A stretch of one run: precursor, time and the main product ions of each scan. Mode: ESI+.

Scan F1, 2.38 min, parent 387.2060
• 95.085 / 292
• 103.056 / 104
• 107.081 / 84
• 113.061 / 80
• 116.050 / 80
• 119.088 / 152
• 121.089 / 88
• 123.078 / 140
• 124.050 / 88
• 133.086 / 376
• 134.087 / 112
• 147.115 / 128
• 148.097 / 88
• 149.096 / 292
• 161.133 / 176
• 163.155 / 80
• 165.128 / 140
• 171.120 / 80
• 177.113 / 392
• 179.149 / 80
• 181.091 / 80
• 181.118 / 80
• 189.132 / 96
• 207.138 / 999
• 208.144 / 188
• 221.136 / 88
• 225.150 / 100
• 240.069 / 84
• 240.121 / 96
• 283.177 / 200
• 327.210 / 96
• 352.153 / 80
• 353.116 / 100
• 353.216 / 96
• 371.228 / 687
• 372.229 / 256

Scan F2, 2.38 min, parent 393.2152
• 130.053 / 28
• 136.084 / 30
• 182.080 / 28
• 197.103 / 26
• 199.110 / 30
• 205.076 / 26
• 209.078 / 137
• 212.105 / 29
• 221.040 / 26
• 229.120 / 35
• 268.144 / 33
• 283.229 / 29
• 285.109 / 26
• 313.177 / 32
• 333.136 / 30
• 335.071 / 19
• 338.667 / 33
• 351.046 / 29
• 352.078 / 32
• 355.361 / 26
• 374.251 / 28
• 375.152 / 26
• 377.141 / 26
• 377.323 / 35
• 393.209 / 999

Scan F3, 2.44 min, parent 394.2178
• 107.085 / 213
• 116.069 / 262
• 129.100 / 378
• 141.121 / 281
• 162.034 / 184
• 179.024 / 194
• 184.073 / 204
• 216.078 / 233
• 232.036 / 184
• 299.076 / 213
• 309.064 / 204
• 324.165 / 204
• 328.680 / 213
• 335.138 / 184
• 339.132 / 223
• 371.939 / 213
• 375.194 / 184
• 377.168 / 204
• 378.196 / 184
• 392.225 / 165
• 394.213 / 999

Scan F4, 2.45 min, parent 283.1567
• 95.087 / 133
• 98.974 / 117
• 110.076 / 161
• 121.063 / 128
• 128.059 / 128
• 137.098 / 122
• 145.105 / 189
• 149.143 / 122
• 158.999 / 128
• 160.074 / 117
• 166.047 / 150
• 171.065 / 128
• 173.162 / 133
• 189.091 / 128
• 199.112 / 139
• 204.063 / 122
• 206.976 / 139
• 209.114 / 178
• 210.120 / 122
• 211.061 / 155
• 215.033 / 133
• 215.197 / 128
• 217.132 / 144
• 219.131 / 128
• 225.105 / 178
• 227.073 / 122
• 230.123 / 133
• 231.071 / 128
• 247.241 / 144
• 251.090 / 255
• 251.127 / 144
• 256.931 / 183
• 265.142 / 544
• 266.150 / 144
• 281.048 / 122
• 281.134 / 999

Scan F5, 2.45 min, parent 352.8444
• 110.072 / 999
• 111.067 / 206
• 112.088 / 227
• 120.078 / 875
• 121.081 / 206
• 182.050 / 247
• 197.100 / 371
• 208.072 / 227
• 213.122 / 216
• 215.051 / 227
• 224.109 / 319
• 225.098 / 639
• 235.126 / 340
• 263.137 / 227
• 265.786 / 278
• 288.808 / 505
• 289.144 / 227
• 294.173 / 206
• 298.138 / 309
• 314.142 / 257
• 337.840 / 216
• 341.067 / 206
• 346.164 / 237
• 350.202 / 216
• 351.053 / 206
• 351.175 / 546

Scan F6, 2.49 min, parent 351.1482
• 94.060 / 884
• 110.072 / 807
• 145.078 / 884
• 153.054 / 807
• 159.117 / 846
• 173.005 / 999
• 179.080 / 730
• 204.134 / 730
• 225.045 / 807
• 227.069 / 961
• 227.120 / 846
• 227.902 / 730
• 238.129 / 999
• 261.126 / 807
• 267.246 / 846
• 269.138 / 807
• 285.179 / 846
• 291.977 / 807
• 324.147 / 807
• 332.145 / 768
• 348.242 / 807
• 349.122 / 730
• 349.197 / 999

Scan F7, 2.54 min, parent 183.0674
• 95.049 / 125
• 98.966 / 70
• 107.050 / 76
• 110.028 / 58
• 113.968 / 110
• 121.103 / 79
• 123.044 / 999
• 123.082 / 122
• 124.051 / 58
• 125.019 / 55
• 125.056 / 67
• 125.095 / 91
• 127.073 / 76
• 138.091 / 67
• 139.050 / 58
• 139.111 / 61
• 139.964 / 58
• 140.046 / 265
• 141.962 / 58
• 142.960 / 73
• 148.092 / 79
• 149.094 / 70
• 151.068 / 61
• 154.094 / 58
• 155.071 / 387
• 156.144 / 79
• 159.964 / 76
• 160.983 / 61
• 162.067 / 58
• 165.091 / 55
• 167.107 / 79
• 172.984 / 58
• 181.048 / 119
• 181.097 / 70
• 181.126 / 58
• 183.064 / 85

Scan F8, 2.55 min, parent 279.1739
• 91.053 / 87
• 96.051 / 103
• 97.029 / 83
• 103.061 / 99
• 119.087 / 87
• 120.081 / 999
• 121.083 / 91
• 132.101 / 79
• 141.093 / 75
• 149.033 / 63
• 152.062 / 75
• 153.054 / 75
• 166.084 / 107
• 167.087 / 79
• 168.090 / 75
• 175.106 / 83
• 181.121 / 75
• 188.098 / 87
• 193.088 / 75
• 193.154 / 83
• 201.129 / 75
• 209.115 / 83
• 231.121 / 103
• 232.125 / 115
• 236.166 / 87
• 261.161 / 75
• 263.128 / 87
• 277.102 / 83
• 277.145 / 51

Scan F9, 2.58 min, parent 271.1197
• 107.086 / 420
• 113.071 / 520
• 117.996 / 380
• 123.082 / 500
• 133.104 / 400
• 139.053 / 480
• 140.112 / 420
• 141.069 / 939
• 147.119 / 440
• 165.060 / 460
• 166.075 / 460
• 168.108 / 460
• 169.058 / 400
• 177.050 / 480
• 177.074 / 400
• 179.005 / 420
• 190.999 / 380
• 192.130 / 560
• 198.062 / 400
• 210.014 / 420
• 211.072 / 999
• 217.070 / 839
• 221.060 / 639
• 223.134 / 500
• 230.001 / 420
• 235.138 / 400
• 237.035 / 440
• 237.112 / 400
• 242.094 / 420
• 247.023 / 860
• 253.080 / 420
• 253.124 / 400
• 255.083 / 460
• 255.232 / 400
• 264.045 / 420
• 269.053 / 500

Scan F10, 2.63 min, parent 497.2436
• 111.032 / 475
• 185.083 / 599
• 199.042 / 724
• 213.125 / 625
• 221.137 / 575
• 225.108 / 525
• 257.132 / 375
• 265.109 / 350
• 265.139 / 924
• 266.140 / 475
• 267.116 / 575
• 267.154 / 999
• 268.155 / 325
• 271.093 / 500
• 275.173 / 575
• 297.164 / 525
• 312.105 / 475
• 319.190 / 500
• 325.064 / 549
• 359.654 / 724
• 392.129 / 599
• 429.313 / 475
• 485.253 / 724
• 495.170 / 500
• 495.248 / 575

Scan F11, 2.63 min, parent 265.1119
• 105.072 / 94
• 115.055 / 184
• 116.063 / 124
• 118.070 / 60
• 128.062 / 63
• 129.069 / 63
• 130.047 / 121
• 132.056 / 78
• 142.076 / 60
• 145.065 / 127
• 146.098 / 63
• 147.046 / 133
• 149.052 / 63
• 173.060 / 193
• 173.094 / 63
• 175.048 / 66
• 175.074 / 60
• 175.115 / 87
• 183.009 / 69
• 185.059 / 63
• 187.076 / 151
• 189.056 / 60
• 190.062 / 60
• 190.975 / 81
• 192.089 / 60
• 203.069 / 124
• 205.086 / 103
• 207.100 / 263
• 217.080 / 91
• 219.095 / 109
• 220.095 / 63
• 223.102 / 72
• 243.072 / 85
• 249.111 / 999
• 250.117 / 136
• 263.129 / 133

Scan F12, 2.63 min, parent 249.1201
• 105.991 / 365
• 115.056 / 571
• 123.081 / 587
• 131.089 / 349
• 139.003 / 349
• 141.067 / 349
• 144.058 / 650
• 145.063 / 507
• 148.061 / 444
• 149.059 / 381
• 149.122 / 333
• 158.058 / 333
• 159.104 / 365
• 160.084 / 507
• 161.064 / 428
• 161.134 / 555
• 166.070 / 444
• 167.073 / 381
• 170.076 / 936
• 171.080 / 999
• 172.053 / 539
• 187.076 / 381
• 188.079 / 381
• 189.057 / 619
• 205.085 / 365
• 207.056 / 634
• 215.074 / 444
• 215.134 / 825
• 216.096 / 492
• 217.147 / 413
• 227.111 / 682
• 229.109 / 413
• 231.128 / 349
• 233.071 / 539
• 233.118 / 349
• 234.145 / 365

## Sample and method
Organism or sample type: Homo sapiens
Instrument: maXis
Preparation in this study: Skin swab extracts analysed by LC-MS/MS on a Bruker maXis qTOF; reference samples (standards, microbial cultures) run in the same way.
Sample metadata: material: skin swab
Title: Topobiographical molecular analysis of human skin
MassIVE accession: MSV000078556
